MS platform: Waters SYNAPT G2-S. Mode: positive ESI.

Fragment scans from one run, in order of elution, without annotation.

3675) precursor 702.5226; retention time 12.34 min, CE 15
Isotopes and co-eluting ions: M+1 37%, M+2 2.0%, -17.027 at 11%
strong (>30%): 227.1966
medium (5-30%): 228.1957 228.2033 685.5004 702.5140 702.5287
weak (<5%): 95.0771 123.1102 214.7838 228.2317 229.2028 328.2285 353.2303 387.8086 440.1624 453.8484 597.4366 641.8107

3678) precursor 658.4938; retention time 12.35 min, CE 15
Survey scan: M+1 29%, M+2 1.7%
strong (>30%): 227.1973 228.1996
medium (5-30%): 642.4758 658.4983
weak (<5%): 117.0501 150.8806 229.2008 286.3227 331.3679 340.0597 341.2664 443.9866 457.8247 472.8313 575.1161 613.1547 641.4670 642.4619

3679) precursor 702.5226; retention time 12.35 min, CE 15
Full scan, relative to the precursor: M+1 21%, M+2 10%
strong (>30%): 227.1966
medium (5-30%): 228.2034 685.4972 702.5256
weak (<5%): 85.0690 87.0351 145.8978 271.2202 335.2752 361.0328 378.3699 481.4851 534.7659 583.3361 594.4950 685.4810 689.0403 698.7332

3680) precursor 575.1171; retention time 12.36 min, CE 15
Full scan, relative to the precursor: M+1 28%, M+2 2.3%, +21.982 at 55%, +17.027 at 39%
strong (>30%): 575.1174
medium (5-30%): 168.0520 419.1081 481.0682
weak (<5%): 215.0203 215.0821 226.0742 307.0479 310.9838 325.0640 343.0714 349.3979 387.0227 405.0124 420.1139 441.8955 481.0831 482.0865

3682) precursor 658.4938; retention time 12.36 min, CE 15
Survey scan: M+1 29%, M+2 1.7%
strong (>30%): 227.1962
medium (5-30%): 228.2005 641.4692 658.4928
weak (<5%): 81.0644 183.1703 229.2026 271.2224 311.2954 327.2827 359.1443 385.3549 453.1401 641.4529 642.4709 643.4803 643.5750 644.1679

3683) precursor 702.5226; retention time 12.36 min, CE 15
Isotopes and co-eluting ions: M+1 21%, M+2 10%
strong (>30%): 227.1966
medium (5-30%): 113.1027 228.2029 702.5215
weak (<5%): 85.0692 133.0817 207.1438 228.1958 229.1998 467.7362 495.7659 552.3797 586.0516 620.9728 622.2344 622.3022 685.4812 685.5036

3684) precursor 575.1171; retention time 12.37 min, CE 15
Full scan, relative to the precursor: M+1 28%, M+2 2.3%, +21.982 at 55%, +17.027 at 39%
strong (>30%): 575.1181
medium (5-30%): 215.0220 387.0232
weak (<5%): 131.0812 141.0623 151.0461 202.0711 226.0732 227.0782 255.9158 292.9758 310.9916 388.0257 405.0355 419.1078 463.0631 481.0561 481.0697

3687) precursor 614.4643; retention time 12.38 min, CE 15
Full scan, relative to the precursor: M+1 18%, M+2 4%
strong (>30%): 227.1965
medium (5-30%): 228.2001 575.1187
weak (<5%): 58.0770 127.1360 235.2182 323.2853 326.9225 335.3026 361.4027 422.0361 442.4112 460.3903 498.8662 527.4276 548.2062 597.5327 614.4610

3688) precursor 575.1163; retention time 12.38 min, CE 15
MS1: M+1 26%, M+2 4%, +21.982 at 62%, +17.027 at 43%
strong (>30%): 575.1168
medium (5-30%): 231.0181 307.0488 310.9899 343.0757 419.1081
weak (<5%): 152.0537 202.0732 217.0425 325.0619 328.7446 387.0191 396.2344 439.4714 479.8436 481.0656 482.0632 536.3116

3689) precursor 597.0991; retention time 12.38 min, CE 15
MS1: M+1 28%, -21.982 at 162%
strong (>30%): 597.0998
medium (5-30%): 227.1964
weak (<5%): 97.0952 145.1717 174.8547 222.0565 228.1993 249.7298 266.9386 373.8022 422.7241 435.9734 444.3137 512.2799 546.2625 547.4443 575.4204 583.4911

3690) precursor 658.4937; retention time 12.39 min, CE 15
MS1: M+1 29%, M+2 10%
strong (>30%): 227.1978
medium (5-30%): 228.1990 658.4860
weak (<5%): 88.0894 246.1128 264.2633 287.9548 414.1860 522.9271 575.1278 579.9023 625.5643 637.3981 641.4614 641.4755 642.4610 642.4785 658.5009

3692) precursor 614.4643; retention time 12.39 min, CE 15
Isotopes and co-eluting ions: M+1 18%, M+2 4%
strong (>30%): 227.1972
medium (5-30%): 228.1987 597.4320
weak (<5%): 85.0931 89.0531 228.2059 229.2030 562.7368 575.1138 597.4454 598.4372 614.4655

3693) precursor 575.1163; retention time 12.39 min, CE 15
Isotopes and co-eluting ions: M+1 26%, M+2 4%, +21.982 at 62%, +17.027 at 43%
strong (>30%): 575.1169
medium (5-30%): 307.0517 325.0649
weak (<5%): 77.0311 202.0733 228.1984 233.0295 284.9770 299.0462 343.0711 406.0357 419.1029 419.1180 429.2790 481.0706 481.0798 500.8238 560.5416

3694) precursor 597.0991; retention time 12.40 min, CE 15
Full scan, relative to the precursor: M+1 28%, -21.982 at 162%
strong (>30%): 227.1972 597.0986
medium (5-30%): 228.1978
weak (<5%): 109.0951 115.1011 154.0805 185.0423 247.8123 311.2968 372.3709 375.9819 407.0763 428.0402 439.9229 468.1366 474.1605 513.0562 539.9710

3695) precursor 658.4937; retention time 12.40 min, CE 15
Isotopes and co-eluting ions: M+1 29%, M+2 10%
strong (>30%): 227.1969
medium (5-30%): 89.0525 227.2024 228.1995 229.2075 641.4644 658.4938
weak (<5%): 177.1046 200.1762 221.1293 228.1927 315.2763 318.1451 367.3102 387.1847 539.9365 593.5961 649.0587

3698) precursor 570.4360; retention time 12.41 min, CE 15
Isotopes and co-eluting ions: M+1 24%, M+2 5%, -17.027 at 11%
strong (>30%): 227.1972
medium (5-30%): 228.2009
weak (<5%): 228.2088 272.1988 311.2945 316.0016 321.9389 351.8314 355.1724 359.7000 463.4274 490.8534 524.1123 525.3544 553.4099 554.4195 564.5257 570.4432

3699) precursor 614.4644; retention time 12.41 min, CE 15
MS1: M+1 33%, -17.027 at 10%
strong (>30%): 227.1971
medium (5-30%): 89.0529 228.1995 229.2037 598.4444 614.4700
weak (<5%): 89.0504 239.0159 259.0274 270.2585 347.0741 359.2785 460.8217 484.8400 550.3374 575.1147 597.4348 599.4425

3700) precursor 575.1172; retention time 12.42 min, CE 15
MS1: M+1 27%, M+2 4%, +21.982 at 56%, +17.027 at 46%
strong (>30%): 575.1184
medium (5-30%): 215.0209 251.0448 299.0477 371.2864 419.1058 420.1109 481.0669
weak (<5%): 203.0209 279.0548 305.0403 311.9894 325.0665 351.9047 431.6638 433.8878 443.7787 499.0914

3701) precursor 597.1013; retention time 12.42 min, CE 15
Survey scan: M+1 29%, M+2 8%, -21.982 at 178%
strong (>30%): 597.1002
medium (5-30%): 227.1986 459.2992 558.0030
weak (<5%): 123.1093 135.1142 225.1091 228.2008 311.2924 327.1996 327.2234 355.8135 373.6881 397.1484 428.7276 477.0139 517.9161 558.1116

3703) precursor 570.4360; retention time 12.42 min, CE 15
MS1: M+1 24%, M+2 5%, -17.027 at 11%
strong (>30%): 227.1964
medium (5-30%): 228.2001
weak (<5%): 55.0105 89.0533 95.0776 230.2017 311.2980 324.2016 326.3107 332.9056 383.2465 475.2587 553.4068 570.4419

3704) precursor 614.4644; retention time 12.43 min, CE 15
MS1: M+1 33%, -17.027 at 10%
strong (>30%): 227.1967
medium (5-30%): 228.1966 228.2028
weak (<5%): 91.0464 227.7950 229.2063 236.8218 245.2391 405.8199 453.4030 489.2160 554.6787 571.2854 574.6420 595.5526 597.4514 598.4379 614.4669

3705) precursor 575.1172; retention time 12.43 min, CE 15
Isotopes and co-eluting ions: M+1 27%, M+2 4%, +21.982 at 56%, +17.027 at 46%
strong (>30%): 575.1179
medium (5-30%): 344.0813 481.0177 481.0718 499.0837
weak (<5%): 145.0963 191.0850 216.0867 226.0768 227.0777 227.1967 243.0781 291.1390 343.0697 382.0053 449.9124 505.4568 549.1010

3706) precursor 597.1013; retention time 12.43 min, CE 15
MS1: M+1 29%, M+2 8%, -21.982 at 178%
strong (>30%): 227.1954 597.1035
medium (5-30%): 89.9489 114.0596 114.9872 142.9941 228.1995 312.3014 332.2616 397.9024 481.3742
weak (<5%): 133.0793 273.7999 360.0810 424.2358 438.7448 470.3538 566.7273

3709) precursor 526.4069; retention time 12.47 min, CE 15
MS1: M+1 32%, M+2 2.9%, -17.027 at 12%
strong (>30%): 227.1974
medium (5-30%): 509.3778
weak (<5%): 89.0522 157.9679 228.1995 244.7910 261.0499 265.0175 266.1029 277.7911 318.2045 324.1172 361.1368 399.2231 453.7881 484.7575 510.3777 526.4068

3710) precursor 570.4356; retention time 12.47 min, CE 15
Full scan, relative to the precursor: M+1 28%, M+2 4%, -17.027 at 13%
strong (>30%): 227.1969
medium (5-30%): 228.1986
weak (<5%): 89.0517 165.0816 226.1866 227.2605 229.1977 229.2045 242.0935 282.1180 293.1939 387.0850 431.4305 445.0945 472.7417 553.4086 558.2114 570.4328

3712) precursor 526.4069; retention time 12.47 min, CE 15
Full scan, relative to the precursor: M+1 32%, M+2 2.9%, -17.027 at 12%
strong (>30%): 227.1975
medium (5-30%): 228.2008 260.1138
weak (<5%): 85.0936 133.0772 164.1642 173.0702 182.9197 228.1231 263.8582 269.1386 287.0363 311.3600 350.9040 428.0933 446.0923 511.3763 526.4019

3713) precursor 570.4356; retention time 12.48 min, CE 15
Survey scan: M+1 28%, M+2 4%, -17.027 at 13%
strong (>30%): 227.1970
medium (5-30%): 228.2015 352.9355 470.7191
weak (<5%): 67.0451 67.0489 107.0806 133.0817 219.0767 227.2671 229.2037 278.1810 305.1051 324.8593 337.1055 369.1558 565.6976 570.4373

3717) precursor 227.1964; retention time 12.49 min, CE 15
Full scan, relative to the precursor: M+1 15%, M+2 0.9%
strong (>30%): 141.0641 144.0727 187.1192 225.0592
medium (5-30%): 83.0809 111.0861 116.9721 119.0535 119.0775 122.0640 134.0643 143.0187 155.0776 161.0746 162.0988 174.0780 189.1067 227.1931

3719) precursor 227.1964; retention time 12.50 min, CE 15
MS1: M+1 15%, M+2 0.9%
strong (>30%): 128.0580 162.0922 172.0557 185.0751 204.0797 227.1955
medium (5-30%): 97.9599 99.9623 115.9578 133.0288 135.1115 142.9577 157.0818 159.0777 170.0957 187.0100 199.0584 214.0804

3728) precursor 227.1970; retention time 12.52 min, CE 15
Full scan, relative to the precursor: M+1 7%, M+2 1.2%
strong (>30%): 64.9074 88.0677 95.0516 102.0868 105.0249 105.0626 110.0640 131.0406 131.9484 140.9869 147.0715 207.1743
medium (5-30%): 87.9618 158.1923 214.1145 215.0819

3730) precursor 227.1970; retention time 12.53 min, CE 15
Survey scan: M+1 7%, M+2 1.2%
strong (>30%): 60.0366 115.9851 117.0643 148.0814 150.0961 164.9238 178.0467 189.1105 195.0940 199.0563 202.1012 209.8389 227.1995
medium (5-30%): 55.0451 95.0791 130.0694 148.0568 164.0711

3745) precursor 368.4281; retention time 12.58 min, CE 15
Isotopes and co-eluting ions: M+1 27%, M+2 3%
strong (>30%): 368.4287
medium (5-30%): 274.3395
weak (<5%): 98.0510 105.0356 122.8814 133.0943 148.1153 171.1833 200.1195 208.7785 233.2219 241.8833 243.0542 257.1128 259.2431 304.6891 347.1224 365.2648

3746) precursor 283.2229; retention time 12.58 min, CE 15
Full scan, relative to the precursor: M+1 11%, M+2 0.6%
strong (>30%): 113.9572 117.8945 175.0714 201.0152 201.1222 208.1635 213.8854 215.0546 215.8790 215.8856 241.0604 241.0699 257.0641 283.2230
medium (5-30%): 115.9531 145.0911 146.9558 212.0236

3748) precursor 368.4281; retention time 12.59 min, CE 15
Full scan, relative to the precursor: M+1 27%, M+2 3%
strong (>30%): 368.4284
weak (<5%): 91.9355 101.0356 107.0755 116.0520 143.9927 149.1104 152.0593 179.0287 203.1768 210.1512 219.7643 231.1118 231.9919 243.0681 269.1530 305.2270 327.0794

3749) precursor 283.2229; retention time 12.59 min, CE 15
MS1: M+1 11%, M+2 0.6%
strong (>30%): 155.0782 157.0857 159.0582 184.1064 197.0252 213.0305 215.8856 227.1074 240.0539 240.1670 241.0599 242.0663 265.2122 267.0807
medium (5-30%): 154.1263 173.8589 179.1760 229.0318

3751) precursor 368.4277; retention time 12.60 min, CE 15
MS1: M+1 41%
strong (>30%): 368.4282
medium (5-30%): 145.8215 147.1123
weak (<5%): 90.9948 103.1121 113.9564 155.1301 174.1390 175.1264 176.9476 180.0353 201.1578 208.7992 228.8670 246.8136 269.7737 273.8375 305.9458

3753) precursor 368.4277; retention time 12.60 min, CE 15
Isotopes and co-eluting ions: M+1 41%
strong (>30%): 368.4272
weak (<5%): 77.0330 91.0449 93.0617 107.0778 109.0933 117.0619 120.8737 147.1095 152.0280 164.8659 173.0874 258.0068 268.0355 268.9737 276.9953 311.2057 325.2178

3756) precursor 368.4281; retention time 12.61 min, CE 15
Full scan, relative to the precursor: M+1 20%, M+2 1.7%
strong (>30%): 368.4273
weak (<5%): 81.0631 108.0816 134.0669 152.0548 167.9650 176.9565 191.1405 218.8600 221.2171 233.9124 267.1749 269.1362 280.1606 290.7198 292.9384 322.2576 348.9142

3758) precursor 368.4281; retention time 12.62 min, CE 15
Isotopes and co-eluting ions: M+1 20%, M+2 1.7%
strong (>30%): 368.4285
medium (5-30%): 151.1062 259.2388
weak (<5%): 91.0465 107.0801 121.0608 145.0912 164.8683 172.9034 184.0906 250.1235 263.1732 273.1085 301.7232 327.0719 327.2038 330.0923 331.2263

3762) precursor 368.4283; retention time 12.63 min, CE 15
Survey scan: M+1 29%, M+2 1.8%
strong (>30%): 368.4294
medium (5-30%): 229.0111 331.2324
weak (<5%): 91.0449 115.0477 121.0585 130.0731 139.9817 147.1095 165.0665 205.0608 243.1692 256.7956 297.7718 308.1209 331.2208 349.2487 366.0992

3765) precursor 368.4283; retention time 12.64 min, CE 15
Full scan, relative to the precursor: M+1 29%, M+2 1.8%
strong (>30%): 368.4268
medium (5-30%): 228.0741 244.0291 251.3010
weak (<5%): 68.9142 91.0469 93.0618 119.0764 145.9903 168.0493 195.8107 205.0615 207.1160 223.1540 233.0351 273.8763 342.7032 353.2769

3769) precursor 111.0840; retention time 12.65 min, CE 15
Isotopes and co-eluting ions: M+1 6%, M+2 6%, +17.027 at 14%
strong (>30%): 60.9808 103.5820

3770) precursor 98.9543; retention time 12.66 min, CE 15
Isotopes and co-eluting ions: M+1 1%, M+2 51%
strong (>30%): 83.0486

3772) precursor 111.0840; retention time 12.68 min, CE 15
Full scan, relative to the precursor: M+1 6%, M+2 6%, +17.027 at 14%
strong (>30%): 70.0585 74.9299 96.0483 111.0828
medium (5-30%): 100.9494

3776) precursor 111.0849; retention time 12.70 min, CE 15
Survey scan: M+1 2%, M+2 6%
strong (>30%): 85.0694 111.0834
medium (5-30%): 75.9266 102.9481

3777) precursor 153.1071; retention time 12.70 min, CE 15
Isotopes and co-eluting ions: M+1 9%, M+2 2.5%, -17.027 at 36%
strong (>30%): 72.9306 72.9661 79.0463 97.0534 153.1104

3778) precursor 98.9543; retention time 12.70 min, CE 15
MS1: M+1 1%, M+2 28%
strong (>30%): 75.1547 84.1744

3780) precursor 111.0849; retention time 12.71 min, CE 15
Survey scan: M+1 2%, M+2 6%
strong (>30%): 99.9417 100.9526 111.0839

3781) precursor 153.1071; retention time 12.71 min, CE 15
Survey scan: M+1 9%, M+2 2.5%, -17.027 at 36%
strong (>30%): 73.0668 92.0429 110.0740 113.0878 113.9612 126.0958

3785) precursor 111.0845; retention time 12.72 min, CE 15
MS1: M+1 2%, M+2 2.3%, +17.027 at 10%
strong (>30%): 64.8611 87.6659 95.9433 97.9443 98.9554

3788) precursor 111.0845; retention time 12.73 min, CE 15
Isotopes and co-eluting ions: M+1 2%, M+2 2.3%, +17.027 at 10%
strong (>30%): 83.0523 97.9446 102.9468 111.0816

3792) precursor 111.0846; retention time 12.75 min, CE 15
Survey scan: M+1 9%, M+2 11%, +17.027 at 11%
strong (>30%): 63.0339 95.0530 98.9437 111.0838

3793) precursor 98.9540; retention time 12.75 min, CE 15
strong (>30%): 58.8172 66.6637 89.4780

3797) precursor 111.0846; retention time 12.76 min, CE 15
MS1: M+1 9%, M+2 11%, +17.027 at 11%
strong (>30%): 72.9298 98.9548 111.0836

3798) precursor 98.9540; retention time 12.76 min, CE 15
strong (>30%): 91.2880

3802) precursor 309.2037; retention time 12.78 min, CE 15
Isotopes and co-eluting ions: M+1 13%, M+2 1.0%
strong (>30%): 135.1100 158.9901 291.1810 309.2030
medium (5-30%): 57.0604 91.8695 97.0572 99.1318 102.0426 135.0110 148.0867 155.1027 196.1059 252.1121 258.2224 268.7187 269.1351 294.0304

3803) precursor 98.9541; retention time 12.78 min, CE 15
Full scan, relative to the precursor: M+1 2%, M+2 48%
strong (>30%): 83.9695

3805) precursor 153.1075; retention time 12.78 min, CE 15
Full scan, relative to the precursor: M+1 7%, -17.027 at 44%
strong (>30%): 50.9605 109.0682 112.0790 128.0742 153.1079
medium (5-30%): 56.0417 98.0639 111.0839 112.0437 126.0956

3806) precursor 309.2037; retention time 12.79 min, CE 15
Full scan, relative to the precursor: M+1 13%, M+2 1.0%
strong (>30%): 145.0332 219.1108 309.2011
medium (5-30%): 107.0777 110.0909 170.0698 203.1248 209.8682 212.1118 216.0814 218.1009 241.0959 243.0008 254.1148 257.0988 263.7895 274.7977 293.1528

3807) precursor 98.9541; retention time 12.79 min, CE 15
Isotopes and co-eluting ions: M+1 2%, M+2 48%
strong (>30%): 61.9761 74.8278 84.6519
